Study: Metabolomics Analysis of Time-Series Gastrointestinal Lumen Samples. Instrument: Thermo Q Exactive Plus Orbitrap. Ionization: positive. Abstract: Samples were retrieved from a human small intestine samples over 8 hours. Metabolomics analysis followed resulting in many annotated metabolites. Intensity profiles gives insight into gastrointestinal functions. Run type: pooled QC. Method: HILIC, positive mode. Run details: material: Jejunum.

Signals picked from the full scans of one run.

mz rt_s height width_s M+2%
144.9824 3 1.2e6 6 -
214.0297 3 4.3e5 1 -
214.1441 5 4.1e5 2 -
102.1279 6 1.4e6 6 -
111.0918 6 6.1e5 4 -
77.0387 7 1.6e6 8 -
214.0299 7 4.9e5 1 -
60.0447 7 9.3e5 5 -
214.0340 7 5.4e5 3 -
214.1437 8 2.6e5 2 -
111.0918 8 6.2e5 2 -
198.1771 9 2.7e5 11 -
92.0370 9 4.0e5 2 -
95.0493 10 3.8e5 15 -
144.9824 10 1.2e6 1 -
111.0919 10 5.4e5 2 -
123.1003 11 6.9e5 1 -
101.0792 11 6.5e5 5 -
77.0387 12 1.4e6 2 -
61.0399 12 6.2e5 8 -
198.1813 12 2.4e5 1 -
60.0447 12 9.3e5 5 -
60.0448 13 8.6e5 2 -
144.9824 13 1.2e6 3 -
111.0919 14 5.1e5 12 -
214.0344 15 5.7e5 7 -
214.1506 15 3.8e5 2 -
102.1279 16 1.5e6 4 -
198.1810 16 2.6e5 2 -
101.0792 16 6.3e5 5 -
61.0399 17 5.2e5 3 -
60.0447 17 9.2e5 4 -
88.1122 18 9.3e5 6 -
102.1280 18 1.4e6 1 -
144.9824 18 1.2e6 5 -
101.0792 18 6.0e5 2 -
214.0319 20 6.4e5 3 -
60.0447 20 9.7e5 3 -
77.0386 20 1.9e6 11 -
102.1279 20 1.4e6 5 -
214.1472 20 6.8e5 22 -
198.1770 20 2.5e5 5 -
101.0792 22 6.7e5 3 -
61.0399 22 5.5e5 6 -
92.0371 22 4.0e5 2 -
60.0447 22 9.1e5 3 -
80.0496 23 2.4e5 19 -
88.1122 24 8.8e5 5 -
214.0300 24 4.1e5 1 -
61.0399 25 5.9e5 3 -
60.0447 25 9.3e5 2 -
92.0370 25 3.0e5 2 -
214.0337 25 5.9e5 2 -
214.1436 25 2.5e5 1 -
101.0792 26 6.0e5 12 -
214.1471 27 6.1e5 8 -
214.0301 27 4.3e5 1 -
88.1122 27 9.2e5 4 -
214.0350 27 5.6e5 3 -
214.1440 28 4.1e5 1 -
95.0493 28 2.8e5 1 -
198.1771 28 2.3e5 8 -
77.0386 29 1.8e6 4 -
214.0326 29 6.0e5 3 -
214.1506 29 4.0e5 4 -
135.1018 29 7.4e5 2 -
60.0447 29 8.8e5 6 -
79.0214 29 3.1e5 19 -
135.1018 30 5.8e5 2 -
144.9824 31 1.2e6 18 -
77.0386 32 1.7e6 2 -
88.1122 32 8.8e5 4 -
214.0327 32 6.4e5 16 -
60.0447 33 7.7e5 2 -
135.1018 34 6.4e5 2 -
61.0400 35 6.5e5 19 -
77.0386 35 1.8e6 6 -
95.0493 36 3.9e5 8 -
135.1018 36 7.9e5 8 -
214.1443 37 4.0e5 2 -
60.0447 37 9.3e5 5 -
214.0743 38 4.4e5 5 -
214.0297 38 4.0e5 1 -
88.1123 38 9.5e5 5 -
214.1439 39 3.9e5 1 -
77.0387 39 1.6e6 2 -
214.0745 40 4.6e5 90 -
102.1279 40 1.4e6 9 -
214.0299 40 4.4e5 2 -
77.0387 41 1.7e6 3 -
214.1493 41 5.5e5 2 -
214.1092 42 3.1e5 1 -
92.0371 42 3.8e5 3 -
60.0447 42 9.3e5 2 -
79.0214 42 2.9e5 6 -
88.1123 43 8.6e5 4 -
214.0297 43 4.3e5 2 -
144.9825 45 1.2e6 31 -
88.1123 45 8.9e5 2 -
214.0995 45 8.3e5 16 -
77.0387 46 1.7e6 3 -
101.0796 46 5.5e5 2 -
60.0447 46 9.1e5 2 -
80.0496 46 2.4e5 12 -
214.0358 47 3.8e5 1 -
214.1466 47 5.6e5 2 -
88.1123 48 8.4e5 3 -
77.0388 49 1.7e6 3 -
74.0966 49 2.5e6 1 -
60.0447 49 9.0e5 4 -
77.0387 50 1.7e6 3 -
101.0796 50 5.6e5 2 -
74.0966 50 2.4e6 3 -
88.1123 50 8.6e5 2 -
214.0311 50 6.2e5 3 -
214.1456 51 5.9e5 3 -
60.0447 52 8.7e5 2 -
536.3511 52 4.2e5 2 -
491.2929 52 8.8e5 2 -
74.0966 53 2.4e6 1 -
102.1280 53 1.5e6 15 -
124.0872 53 3.8e5 32 -
214.1498 54 4.3e5 2 -
77.0387 54 1.8e6 3 -
74.0966 54 2.5e6 5 -
61.0400 55 4.9e5 8 -
198.1772 55 2.5e5 4 -
60.0447 55 8.8e5 6 -
758.2232 56 3.6e5 2 58
832.2428 56 2.6e5 2 41
647.4606 56 1.4e6 2 -
684.2050 56 4.9e5 2 36
610.1856 57 1.2e6 2 41
123.1004 57 7.0e5 3 -
73.7154 57 3.3e5 2 -
685.4367 57 3.2e5 2 -
78.7217 57 2.9e5 2 -
694.4975 57 2.9e5 2 -
75.6072 57 2.4e5 2 -
419.3166 58 8.8e5 2 -
371.3166 58 6.5e5 2 -
518.3700 58 5.7e5 2 -
464.3746 58 5.4e5 2 -
416.3744 58 3.7e5 2 -
388.3429 58 2.5e5 2 -
391.2852 58 7.6e5 2 -
403.2338 58 4.6e5 2 -
356.2804 58 3.7e5 2 -
436.3432 58 3.6e5 2 -
546.4014 58 2.9e5 2 -
448.2913 59 3.7e5 2 -
314.3060 59 3.0e5 2 -
269.2482 59 9.8e5 2 -
279.1598 59 7.9e5 2 -
149.0237 59 6.1e5 3 -
278.0701 59 3.7e5 2 -
286.2747 59 3.6e5 2 -
324.2178 59 3.3e5 2 -
313.1443 59 2.9e5 2 -
241.2166 59 2.7e5 2 -
219.1959 60 8.7e5 2 -
284.2955 60 8.5e5 2 -
236.2226 60 6.9e5 2 -
92.0371 60 3.9e5 3 -
227.2010 60 3.8e5 2 -
314.2696 60 2.5e5 2 -
293.2482 60 2.3e5 2 -
304.1763 60 1.7e6 2 -
267.1727 60 7.0e5 2 -
286.2384 60 4.7e5 2 -
149.0601 60 3.5e5 2 -
98.9844 60 2.6e5 2 -
360.1813 60 2.4e5 2 -
524.4531 60 2.3e5 2 -
327.0089 61 5.5e5 2 -
292.1761 61 5.3e5 2 -
329.0060 61 5.0e5 2 -
352.2855 61 3.8e5 2 -
307.2274 61 3.6e5 3 -
324.2542 61 3.6e5 2 -
265.2170 61 3.6e5 2 -
124.0872 61 3.5e5 7 -
466.4114 61 3.4e5 2 -
291.2326 61 3.2e5 3 -
255.1961 61 2.9e5 2 -
568.4794 61 2.9e5 2 -
289.2167 61 2.7e5 2 -
253.1805 61 2.4e5 2 -
329.1503 61 1.3e6 2 -
306.3010 61 1.2e6 2 -
380.1169 61 8.7e5 4 -
289.2744 61 8.6e5 2 -
459.4164 61 6.9e5 2 -
205.0864 61 6.5e5 2 -
366.3737 61 4.6e5 2 -
285.0435 61 4.0e5 2 -
510.4372 61 3.1e5 2 -
334.3322 61 2.8e5 2 -
452.3950 61 2.5e5 1 -
95.0857 62 2.0e6 1 -
81.0701 62 1.5e6 2 -
236.2013 62 4.5e5 2 -
275.2585 62 3.7e5 2 -
340.3590 62 3.4e5 2 -
300.1601 62 3.4e5 2 -
230.1755 62 3.2e5 3 -
270.2433 62 3.0e5 2 -
258.2072 62 3.0e5 3 -
313.1189 62 2.8e5 2 -
612.5055 62 2.6e5 2 -
326.2331 62 2.5e5 3 -
291.1960 62 2.4e5 3 -
723.6622 62 2.2e6 2 14
256.2276 62 1.7e6 3 -
272.2227 62 1.5e6 3 -
109.1014 62 1.5e6 1 -
227.1784 62 7.5e5 3 -
214.1494 62 5.3e5 5 -
350.3274 62 5.2e5 3 -
292.2854 62 5.1e5 3 -
237.1856 62 5.1e5 3 -
326.2696 62 4.5e5 2 -
133.1014 62 4.2e5 2 -
84.5837 62 3.9e5 3 -
84.5853 62 2.7e5 2 -
174.1405 62 2.5e5 2 -
274.1659 62 2.5e5 2 -
261.2429 62 2.4e5 2 -
666.3348 63 2.4e6 2 4
192.1513 63 2.2e6 2 -
193.1592 63 2.1e6 3 -
368.3166 63 2.0e6 3 -
242.1756 63 1.9e6 2 -
114.0916 63 1.9e6 2 -
227.1649 63 1.7e6 2 -
214.1806 63 1.7e6 2 -
417.3694 63 1.7e6 3 -
91.0544 63 1.5e6 3 -
77.0388 63 1.5e6 23 -
128.1072 63 1.5e6 2 -
175.1485 63 1.5e6 2 -
107.0857 63 1.5e6 3 -
149.1328 63 1.3e6 2 -
131.0858 63 1.2e6 2 -
93.0701 63 1.2e6 2 -
199.1936 63 1.2e6 2 -
444.3806 63 1.1e6 2 -
79.0544 63 9.5e5 2 -
285.2180 63 9.0e5 2 -
245.1755 63 8.7e5 2 -
147.1171 63 8.5e5 3 -
121.1014 63 8.3e5 3 -
123.1171 63 8.2e5 2 -
240.1963 63 7.6e5 2 -
340.3220 63 7.1e5 2 -
97.0650 63 6.9e5 3 -
105.0701 63 6.5e5 2 -
126.0916 63 6.3e5 2 -
398.3274 63 6.2e5 2 -
111.0807 63 6.2e5 3 -
156.1387 63 6.0e5 2 -
184.1701 63 5.8e5 2 -
61.0465 63 5.2e5 2 -
95.0494 63 5.2e5 12 -
180.1751 63 5.1e5 2 -
67.0544 63 5.0e5 1 -
98.0728 63 5.0e5 2 -
86.0602 63 4.6e5 2 -
224.1649 63 4.6e5 2 -
119.0858 63 4.5e5 3 -
430.3648 63 4.4e5 2 -
61.0474 63 4.4e5 2 -
149.0964 63 4.2e5 2 -
337.3302 63 4.2e5 2 -
350.3062 63 4.1e5 2 -
117.0701 63 4.1e5 2 -
250.1784 63 4.1e5 2 -
212.1651 63 3.9e5 3 -
107.0705 63 3.8e5 4 -
83.0493 63 3.7e5 2 -
145.1015 63 3.5e5 2 -
153.1277 63 3.4e5 2 -
107.8440 63 3.3e5 3 -
267.2074 63 3.2e5 2 -
83.0857 63 3.2e5 3 -
461.1122 63 3.1e5 2 -
434.2393 63 3.0e5 2 -
72.0447 63 3.0e5 2 -
334.3111 63 2.9e5 2 -
312.3270 63 2.9e5 2 -
598.4901 63 2.9e5 2 -
394.3537 63 2.8e5 2 -
85.0649 63 2.6e5 2 -
123.0807 63 2.4e5 5 -
167.1071 63 2.4e5 4 -
127.0756 63 2.4e5 3 -
402.3223 63 2.4e5 2 -
219.1747 63 2.3e5 1 -
107.8463 63 2.3e5 3 -
74.0966 63 2.1e6 2 -
216.1599 63 1.9e6 2 -
310.3110 63 1.4e6 2 -
252.0873 63 1.0e6 2 -
135.1171 63 7.4e5 3 -
181.1227 63 7.2e5 2 -
433.2076 63 7.2e5 2 -
477.3545 63 6.2e5 3 -
235.0605 63 5.9e5 2 -
180.1389 63 5.6e5 2 -
266.2123 63 5.3e5 2 -
142.1230 63 5.3e5 3 -
299.1396 63 4.9e5 2 -
529.2093 63 4.7e5 2 -
432.2965 63 4.4e5 2 -
442.3540 63 4.3e5 2 -
336.3119 63 3.9e5 3 -
455.1896 63 3.9e5 1 -
743.6142 63 3.5e5 2 -
397.2956 63 3.4e5 1 -
125.0964 63 3.1e5 3 -
381.1551 63 3.0e5 2 -
332.2076 63 3.0e5 2 -
186.1492 63 2.9e5 2 -
183.1384 63 2.8e5 2 -
406.2077 63 2.6e5 2 -
109.0651 63 2.4e5 2 -
352.3218 63 2.4e6 2 -
403.3540 63 2.3e6 2 -
478.2657 63 2.2e6 2 -
308.2803 63 2.0e6 2 -
584.2641 63 1.6e6 3 -
291.2536 63 1.2e6 2 -
399.3954 63 8.4e5 4 -
239.1284 63 5.9e5 2 -
587.2869 63 5.7e5 2 -
212.2014 63 3.9e5 2 -
400.3066 63 3.4e5 2 -
192.1388 63 3.3e5 3 -
288.2543 63 2.8e5 2 -
271.1547 63 2.8e5 2 -
223.1696 63 2.4e5 5 -
332.2803 64 1.8e6 2 -
375.3226 64 1.4e6 2 -
611.2879 64 1.4e6 2 13
340.2492 64 1.1e6 2 -
172.1336 64 1.0e6 2 -
170.1179 64 9.5e5 2 -
306.1919 64 7.5e5 2 -
368.2803 64 7.1e5 2 -
217.1075 64 5.9e5 2 -
305.2121 64 4.9e5 3 -
397.3796 64 4.6e5 2 -
188.1285 64 4.5e5 2 -
326.3061 64 4.1e5 1 -
323.2224 64 3.8e5 2 -
153.0914 64 3.5e5 4 -
155.1070 64 2.2e5 3 -
297.2432 64 1.1e6 2 -
342.3013 64 6.1e5 2 -
360.3118 64 5.4e5 2 -
424.1514 64 4.0e5 2 -
334.2231 64 3.2e5 2 -
179.0642 64 2.7e5 1 -
234.1341 64 2.5e5 3 -
354.1014 65 2.4e6 2 -
136.0219 65 1.6e6 2 -
376.3069 65 1.0e6 2 -
295.2276 65 7.7e5 2 -
325.2382 65 6.8e5 2 -
235.1546 65 4.9e5 2 -
274.1444 65 4.7e5 2 -
214.1454 65 4.7e5 5 -
101.0599 65 4.0e5 2 -
340.2853 65 3.9e5 2 -
454.3567 65 2.7e5 2 -
298.2747 65 2.3e5 2 -
415.3904 65 1.4e6 2 -
502.3750 65 1.0e6 2 -
422.3749 65 9.8e5 2 -
200.2014 65 5.1e5 3 -
286.2748 65 3.9e5 2 -
293.2115 65 2.5e5 2 -
356.2804 65 2.4e5 3 -
74.0966 66 2.1e6 2 -
336.3269 66 1.8e6 2 -
258.2435 66 1.2e6 2 -
333.1453 66 8.2e5 3 -
285.1241 66 4.2e5 2 -
124.0872 66 4.2e5 5 -
447.3487 66 2.8e5 2 -
227.0919 66 2.7e5 3 -
257.2230 66 1.4e6 2 -
256.2278 66 8.1e5 2 -
180.1023 66 6.1e5 2 -
101.0793 66 5.8e5 4 -
331.1297 66 5.4e5 3 -
346.2598 66 3.0e5 3 -
301.2856 66 2.7e5 2 -
240.1810 67 4.1e5 2 -
73.0649 67 3.1e5 5 -
